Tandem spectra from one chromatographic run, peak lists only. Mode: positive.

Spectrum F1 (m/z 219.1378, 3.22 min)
159.0084 / 100, 143.9844 / 32, 139.0740 / 13, 201.1288 / 13, 158.9543 / 12, 105.0718 / 11, 219.1387 / 10, 129.0783 / 9, 159.1186 / 9, 140.9996 / 8

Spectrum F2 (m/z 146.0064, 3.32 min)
95.0089 / 100, 86.9912 / 47, 90.9498 / 40, 135.9251 / 25, 96.0000 / 24, 125.0102 / 18, 134.9183 / 15, 93.9954 / 12, 117.9194 / 11, 106.9799 / 11

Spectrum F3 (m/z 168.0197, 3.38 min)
108.0171 / 100, 101.9987 / 85, 109.0069 / 77, 100.0025 / 72, 138.0183 / 71, 100.9887 / 53, 92.9930 / 46, 101.0039 / 38, 110.0109 / 35, 117.0223 / 25

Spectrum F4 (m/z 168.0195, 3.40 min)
108.0172 / 100, 100.0011 / 93, 101.9965 / 53, 138.0185 / 50, 109.0075 / 46, 111.0044 / 41, 101.0039 / 28, 110.0079 / 25, 102.9995 / 22, 92.9920 / 20

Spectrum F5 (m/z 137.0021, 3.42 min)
95.0091 / 100, 95.9981 / 88, 86.9929 / 80, 104.0136 / 76, 86.0029 / 59, 77.9867 / 41, 87.9990 / 17, 116.0078 / 14, 125.0102 / 13, 97.0029 / 9

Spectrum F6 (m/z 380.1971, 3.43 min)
320.1761 / 100, 380.2006 / 33, 362.1884 / 33, 321.1779 / 23, 158.0856 / 20, 105.0453 / 19, 293.1643 / 18, 160.0757 / 18, 250.0991 / 16, 168.0807 / 15

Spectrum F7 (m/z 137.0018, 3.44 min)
95.0091 / 100, 86.9921 / 86, 95.9990 / 86, 104.0140 / 49, 86.0034 / 42, 77.9883 / 25, 116.0063 / 11, 78.9939 / 9, 99.0043 / 7, 109.9863 / 6

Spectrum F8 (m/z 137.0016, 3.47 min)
86.9927 / 100, 95.0084 / 97, 95.9983 / 87, 104.0146 / 49, 86.0032 / 28, 116.0059 / 22, 77.9864 / 12, 100.9838 / 8, 87.9322 / 6, 99.0059 / 4

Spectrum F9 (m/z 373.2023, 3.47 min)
344.1816 / 100, 306.1717 / 69, 144.0809 / 48, 206.0964 / 45, 167.0744 / 43, 130.0652 / 37, 110.0917 / 36, 134.0980 / 35, 168.0808 / 35, 344.6849 / 35

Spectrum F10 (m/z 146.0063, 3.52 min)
86.9913 / 100, 95.9985 / 89, 95.0087 / 48, 86.0042 / 45, 125.0120 / 38, 104.0151 / 35, 116.0026 / 32, 90.9407 / 31, 116.9090 / 30, 88.9074 / 27

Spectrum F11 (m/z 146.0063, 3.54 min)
95.0087 / 100, 95.9987 / 87, 86.9928 / 57, 104.0155 / 46, 86.0018 / 40, 134.9234 / 24, 95.1146 / 14, 76.9862 / 12, 104.0640 / 12, 78.9806 / 11

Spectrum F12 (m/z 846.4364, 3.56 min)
119.0856 / 100, 135.0807 / 89, 415.2135 / 58, 281.1399 / 21, 416.2150 / 14, 107.0858 / 13, 120.0888 / 8, 432.2443 / 8, 147.0632 / 7, 136.9716 / 6

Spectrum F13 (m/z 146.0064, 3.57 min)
95.0093 / 100, 104.0135 / 55, 86.0032 / 37, 86.9930 / 30, 95.9984 / 27, 77.9868 / 19, 134.9216 / 16, 108.9643 / 13, 105.0138 / 13, 90.9368 / 10

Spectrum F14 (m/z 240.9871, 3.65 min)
84.9593 / 100, 102.9688 / 26, 180.9837 / 24, 162.9718 / 22, 198.9972 / 20, 134.9731 / 12, 138.9132 / 10, 208.0243 / 8, 138.0149 / 7, 149.0676 / 6

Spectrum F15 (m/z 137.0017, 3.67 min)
95.0093 / 100, 86.9929 / 87, 95.9984 / 65, 86.0033 / 32, 104.0144 / 29, 77.9870 / 28, 76.9984 / 6, 96.9999 / 6, 108.0107 / 4, 87.9265 / 3

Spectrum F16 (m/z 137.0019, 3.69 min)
95.0082 / 100, 86.9924 / 76, 104.0139 / 70, 95.9987 / 56, 77.9881 / 42, 86.0029 / 32, 76.9989 / 14, 97.0035 / 11, 116.0057 / 11, 87.9959 / 11

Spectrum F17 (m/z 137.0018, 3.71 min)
95.0091 / 100, 86.9925 / 80, 95.9985 / 72, 104.0151 / 45, 77.9890 / 32, 116.0061 / 25, 86.0044 / 21, 88.0013 / 9, 76.9966 / 7, 99.0070 / 6

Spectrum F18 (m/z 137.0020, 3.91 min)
86.9929 / 100, 77.9884 / 56, 95.0099 / 55, 95.9989 / 48, 86.0046 / 24, 104.0150 / 17, 116.0066 / 14, 87.9978 / 13, 113.0182 / 7, 74.0113 / 6

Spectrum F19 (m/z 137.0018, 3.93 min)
95.0091 / 100, 86.9914 / 83, 95.9975 / 67, 104.0151 / 58, 77.9870 / 35, 86.0044 / 33, 97.0024 / 13, 108.0120 / 10, 116.0079 / 10, 108.9630 / 7

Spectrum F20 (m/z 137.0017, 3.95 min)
95.0094 / 100, 95.9983 / 86, 86.9920 / 68, 104.0130 / 64, 77.9878 / 25, 87.9934 / 16, 116.0092 / 11, 125.0092 / 10, 86.0008 / 10, 97.0007 / 9

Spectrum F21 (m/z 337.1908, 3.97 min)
337.1911 / 100, 168.0798 / 77, 167.0724 / 25, 305.1642 / 21, 228.1019 / 16, 122.0951 / 10, 119.9584 / 8, 169.0858 / 8, 196.0706 / 7, 170.0957 / 7

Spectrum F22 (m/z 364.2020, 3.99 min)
364.2046 / 100, 144.0814 / 28, 130.0650 / 11, 337.1871 / 8, 145.0840 / 6, 207.0990 / 5, 206.0957 / 4, 132.0794 / 4, 154.0674 / 4, 157.0768 / 3

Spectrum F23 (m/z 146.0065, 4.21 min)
95.0097 / 100, 104.0142 / 92, 86.9888 / 54, 90.9470 / 51, 115.9997 / 49, 117.9703 / 32, 110.0615 / 29, 108.0102 / 27, 103.9364 / 27, 116.9092 / 18

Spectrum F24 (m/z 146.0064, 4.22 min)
95.0125 / 100, 76.9979 / 50, 86.9968 / 42, 85.9996 / 32, 104.0138 / 22, 78.0183 / 17, 109.9863 / 16, 122.9625 / 13, 116.0050 / 13, 88.9118 / 12

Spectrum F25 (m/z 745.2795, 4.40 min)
745.2875 / 100, 105.0334 / 17, 229.1248 / 5, 201.1275 / 4, 183.1172 / 3, 189.0899 / 3, 623.2471 / 2, 211.1134 / 2, 247.1331 / 2, 553.2073 / 2

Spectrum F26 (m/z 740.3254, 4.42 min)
105.0333 / 100, 201.1296 / 19, 229.1230 / 17, 247.1300 / 11, 289.1490 / 10, 171.0813 / 8, 230.1282 / 8, 106.0372 / 6, 183.1162 / 6, 199.1142 / 6

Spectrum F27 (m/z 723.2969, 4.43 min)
105.0336 / 100, 229.1179 / 15, 161.0960 / 15, 289.1417 / 11, 217.1247 / 9, 201.1267 / 9, 247.1307 / 8, 143.0838 / 8, 183.1158 / 8, 147.1128 / 7

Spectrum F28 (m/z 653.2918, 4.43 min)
653.2980 / 100, 531.2579 / 27, 143.0864 / 13, 173.0941 / 10, 203.1395 / 8, 145.1008 / 8, 489.2403 / 7, 131.0858 / 6, 145.0630 / 6, 157.1038 / 5

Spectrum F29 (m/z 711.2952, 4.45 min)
711.3026 / 100, 105.0334 / 14, 229.1227 / 7, 201.1289 / 6, 247.1331 / 4, 143.0862 / 4, 183.1187 / 3, 159.0813 / 3, 131.0847 / 3, 171.0809 / 2

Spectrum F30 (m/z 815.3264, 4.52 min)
105.0336 / 100, 229.1219 / 31, 247.1324 / 13, 219.1379 / 12, 211.1124 / 9, 79.0202 / 9, 201.1288 / 8, 217.1187 / 8, 106.0378 / 7, 189.0888 / 6

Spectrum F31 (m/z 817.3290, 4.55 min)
105.0333 / 100, 229.1234 / 24, 247.1344 / 10, 289.1453 / 9, 219.1395 / 9, 183.1174 / 8, 199.1096 / 8, 189.0939 / 7, 367.1715 / 7, 187.1098 / 6

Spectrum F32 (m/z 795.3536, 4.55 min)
105.0348 / 100, 175.0754 / 35, 209.0911 / 20, 106.0369 / 19, 227.1007 / 16, 405.2055 / 14, 199.1122 / 13, 693.3098 / 13, 177.0301 / 12, 229.1021 / 12

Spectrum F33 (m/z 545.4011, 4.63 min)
545.4050 / 100, 95.0859 / 8, 528.4802 / 7, 119.0871 / 4, 109.1022 / 3, 79.0479 / 3, 81.0708 / 3, 147.1127 / 3, 107.0786 / 2, 117.0700 / 2

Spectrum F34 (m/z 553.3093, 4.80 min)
363.1733 / 100, 251.0461 / 78, 419.2357 / 60, 307.1103 / 49, 475.3027 / 21, 364.1783 / 13, 225.0455 / 12, 308.1113 / 12, 420.2365 / 11, 252.0522 / 10

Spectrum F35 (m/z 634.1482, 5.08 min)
634.1567 / 100, 225.0433 / 9, 226.9208 / 6, 350.2206 / 5, 465.3008 / 5, 295.1243 / 5, 374.1086 / 5, 370.8843 / 4, 170.0277 / 4, 421.4149 / 4

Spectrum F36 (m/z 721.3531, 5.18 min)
721.3587 / 100, 119.0897 / 1, 472.3282 / 1, 159.0861 / 1, 121.0114 / 1, 478.2271 / 1, 656.9633 / 1, 676.9634 / 1, 553.4545 / 1

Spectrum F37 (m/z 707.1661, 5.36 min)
707.1705 / 100, 225.0508 / 2, 287.0114 / 2, 91.0555 / 1, 301.0605 / 1, 303.0659 / 1, 374.1058 / 1, 355.0738 / 1, 227.0546 / 1, 73.0462 / 1

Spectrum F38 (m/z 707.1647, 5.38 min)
707.1702 / 100, 371.1637 / 4, 227.0492 / 3, 300.0617 / 2, 170.0628 / 2, 166.0993 / 1, 692.7113 / 1, 356.0817 / 1, 101.0605 / 1, 302.0461 / 1

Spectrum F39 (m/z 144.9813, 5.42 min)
121.9657 / 100, 131.9628 / 14, 98.9487 / 13, 80.9291 / 13, 122.9685 / 8, 94.9459 / 6

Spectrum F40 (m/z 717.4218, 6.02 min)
497.2799 / 100, 717.4282 / 59, 498.2859 / 21, 151.1123 / 20, 441.2166 / 15, 193.1591 / 9, 442.2182 / 2, 228.1504 / 2, 109.1016 / 2, 499.2578 / 2

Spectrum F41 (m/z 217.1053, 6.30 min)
217.1066 / 100, 145.0864 / 10, 80.9228 / 10, 92.9038 / 9, 121.0968 / 9, 138.9191 / 8, 158.0940 / 7, 142.9281 / 7, 148.9369 / 7, 122.9099 / 6

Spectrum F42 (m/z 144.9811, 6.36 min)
121.9657 / 100, 98.9504 / 14, 131.9533 / 10, 80.9375 / 10, 92.9338 / 7, 103.0437 / 4, 139.9259 / 3

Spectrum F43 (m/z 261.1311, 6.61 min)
261.1335 / 100, 152.9865 / 13, 170.9924 / 8, 105.0685 / 7, 156.9706 / 7, 158.9663 / 6, 232.1272 / 5, 204.0989 / 5, 152.9512 / 5, 93.9612 / 5

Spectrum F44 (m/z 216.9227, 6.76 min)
80.9468 / 100, 92.9063 / 97, 117.9764 / 59, 110.9121 / 52, 166.9656 / 46, 164.9972 / 43

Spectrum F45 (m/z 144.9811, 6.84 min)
121.9658 / 100, 131.9648 / 30, 98.9374 / 10, 122.9734 / 6, 80.9388 / 5

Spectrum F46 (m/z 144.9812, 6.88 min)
121.9653 / 100, 98.9501 / 12, 131.9615 / 11, 103.9547 / 9, 108.9451 / 5, 120.9829 / 5, 123.9647 / 2

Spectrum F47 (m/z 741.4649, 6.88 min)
663.4599 / 100, 495.2682 / 83, 607.3983 / 59, 439.2057 / 52, 551.3329 / 43, 664.4595 / 41, 383.1416 / 35, 608.3979 / 21, 496.2711 / 21, 327.0795 / 16

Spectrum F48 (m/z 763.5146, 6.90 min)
101.0712 / 100, 102.1279 / 23, 685.4382 / 10, 763.5229 / 4, 686.4375 / 4, 102.0765 / 3, 685.4868 / 2, 101.0489 / 2, 421.2325 / 2, 90.9773 / 1

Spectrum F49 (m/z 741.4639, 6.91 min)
663.4603 / 100, 495.2710 / 84, 607.3925 / 70, 439.2057 / 68, 551.3333 / 50, 664.4611 / 43, 383.1437 / 34, 608.3986 / 29, 496.2654 / 24, 327.0751 / 14

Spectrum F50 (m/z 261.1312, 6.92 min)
261.1325 / 100, 170.9960 / 15, 154.9482 / 8, 179.1180 / 7, 194.0088 / 7, 79.0221 / 5, 190.0049 / 5, 210.8849 / 5, 116.9742 / 4, 119.0501 / 4

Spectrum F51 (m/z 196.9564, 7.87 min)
152.9676 / 100, 134.9561 / 42, 150.9482 / 32, 71.9512 / 30, 108.9580 / 24, 132.9602 / 21, 90.9473 / 15, 124.9150 / 15, 178.9473 / 15, 84.9360 / 15

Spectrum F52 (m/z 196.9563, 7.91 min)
134.9558 / 100, 152.9673 / 24, 150.9517 / 15, 120.9396 / 14, 74.9734 / 13, 145.9127 / 10, 167.9851 / 10, 105.9111 / 10, 168.9595 / 9, 118.9424 / 9

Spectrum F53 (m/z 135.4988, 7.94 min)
95.9991 / 100, 95.0098 / 81, 90.9492 / 52, 86.9926 / 46, 72.9369 / 45, 104.0137 / 44, 108.9651 / 30, 87.9055 / 27, 77.9851 / 19, 76.9968 / 17

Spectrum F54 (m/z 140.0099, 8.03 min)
97.0073 / 100, 99.0062 / 65, 124.9653 / 65, 78.9967 / 46, 97.9943 / 36, 101.9965 / 35, 87.9991 / 31, 124.9920 / 25, 127.9493 / 19, 95.0086 / 18

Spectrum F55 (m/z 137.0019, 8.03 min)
95.0091 / 100, 86.9924 / 70, 95.9984 / 65, 104.0140 / 29, 86.0045 / 24, 116.0068 / 19, 77.9868 / 16, 125.0116 / 13, 76.9959 / 7, 87.9950 / 7

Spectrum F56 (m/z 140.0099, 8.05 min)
97.0068 / 100, 99.0018 / 66, 78.9948 / 37, 110.0099 / 23, 124.9661 / 21, 125.9730 / 20, 88.9914 / 19, 101.9946 / 17, 80.9885 / 12, 122.9874 / 10

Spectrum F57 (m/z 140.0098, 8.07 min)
97.0079 / 100, 99.0025 / 71, 110.0107 / 28, 80.9908 / 26, 124.9662 / 21, 119.0153 / 16, 125.0004 / 12, 117.0129 / 11, 101.9940 / 10, 92.9922 / 9

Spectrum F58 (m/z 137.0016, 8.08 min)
95.9991 / 100, 95.0088 / 87, 86.9921 / 77, 104.0150 / 71, 116.0066 / 36, 86.0030 / 36, 77.9880 / 35, 87.9980 / 14, 125.0105 / 7, 97.0058 / 6

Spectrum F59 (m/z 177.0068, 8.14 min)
95.0090 / 100, 104.0147 / 37, 86.0036 / 29, 96.0065 / 27, 116.0061 / 24, 86.9978 / 15, 117.0043 / 14, 147.0061 / 10, 105.0144 / 8, 118.0015 / 8

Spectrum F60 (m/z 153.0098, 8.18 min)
97.0068 / 100, 78.9961 / 46, 90.9464 / 44, 101.0123 / 35, 72.9369 / 31, 141.0167 / 29, 118.0163 / 25, 123.0072 / 22, 140.9794 / 22, 104.9947 / 20

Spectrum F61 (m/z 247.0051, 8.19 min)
159.0075 / 100, 187.0022 / 69, 186.9272 / 67, 143.0121 / 64, 143.9839 / 58, 168.9918 / 39, 171.9034 / 36, 168.9192 / 25, 90.9027 / 23, 124.9998 / 19

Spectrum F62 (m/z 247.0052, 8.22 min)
159.0063 / 100, 187.0025 / 77, 143.0111 / 65, 143.9826 / 47, 186.9302 / 42, 168.9926 / 35, 168.9173 / 28, 153.8947 / 24, 171.9058 / 22, 140.9968 / 21

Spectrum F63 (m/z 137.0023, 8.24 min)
95.9974 / 100, 95.0093 / 83, 86.9921 / 79, 86.0031 / 47, 104.0139 / 34, 77.9884 / 34, 116.0044 / 24, 97.0019 / 19, 95.9734 / 12, 78.9917 / 12

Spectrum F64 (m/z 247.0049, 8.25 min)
159.0076 / 100, 187.0022 / 73, 186.9271 / 56, 143.0120 / 50, 143.9824 / 38, 168.9924 / 27, 153.8937 / 26, 171.9052 / 24, 125.0025 / 24, 168.9191 / 22

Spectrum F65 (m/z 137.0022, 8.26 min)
95.9998 / 100, 95.0089 / 90, 86.9920 / 61, 104.0145 / 46, 86.0045 / 35, 77.9863 / 18, 116.0047 / 16, 71.0087 / 15, 97.0005 / 15, 125.0117 / 10

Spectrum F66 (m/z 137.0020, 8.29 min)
104.0156 / 100, 86.9922 / 97, 95.9988 / 75, 95.0092 / 50, 86.0046 / 44, 77.9862 / 30, 97.0022 / 27, 116.0057 / 13, 109.9853 / 12, 108.0088 / 11

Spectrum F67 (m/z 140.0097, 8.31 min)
97.0076 / 100, 99.0024 / 50, 124.9636 / 27, 125.0021 / 23, 78.9952 / 20, 110.0036 / 13, 108.9987 / 12, 69.9910 / 12, 80.9897 / 11, 79.9852 / 11

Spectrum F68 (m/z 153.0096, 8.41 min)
97.0082 / 100, 141.0169 / 36, 123.0070 / 35, 104.9958 / 30, 118.0157 / 29, 140.9813 / 28, 78.9972 / 27, 110.0198 / 23, 100.9438 / 18, 101.0150 / 16

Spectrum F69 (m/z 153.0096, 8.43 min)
97.0071 / 100, 78.9966 / 35, 141.0152 / 33, 140.9818 / 20, 101.0135 / 18, 79.0197 / 14, 90.9480 / 14, 138.9980 / 13, 88.9902 / 12, 118.0167 / 12

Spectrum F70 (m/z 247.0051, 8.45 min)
159.0069 / 100, 187.0016 / 60, 143.0122 / 57, 171.9054 / 37, 168.9913 / 36, 186.9290 / 32, 143.9829 / 31, 168.9185 / 24, 153.8949 / 19, 125.0010 / 19

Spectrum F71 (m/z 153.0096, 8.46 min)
97.0072 / 100, 78.9970 / 32, 90.9469 / 20, 140.9763 / 18, 141.0157 / 18, 79.0204 / 18, 104.9956 / 16, 110.0198 / 15, 87.9071 / 15, 123.0096 / 14

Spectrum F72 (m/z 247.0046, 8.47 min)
159.0072 / 100, 187.0011 / 50, 143.0114 / 35, 143.9847 / 33, 186.9279 / 30, 171.9042 / 30, 168.9921 / 30, 125.0017 / 23, 140.9967 / 17, 153.8956 / 17

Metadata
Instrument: Maxis II HD Bruker q-TOF
Run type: standard
Title: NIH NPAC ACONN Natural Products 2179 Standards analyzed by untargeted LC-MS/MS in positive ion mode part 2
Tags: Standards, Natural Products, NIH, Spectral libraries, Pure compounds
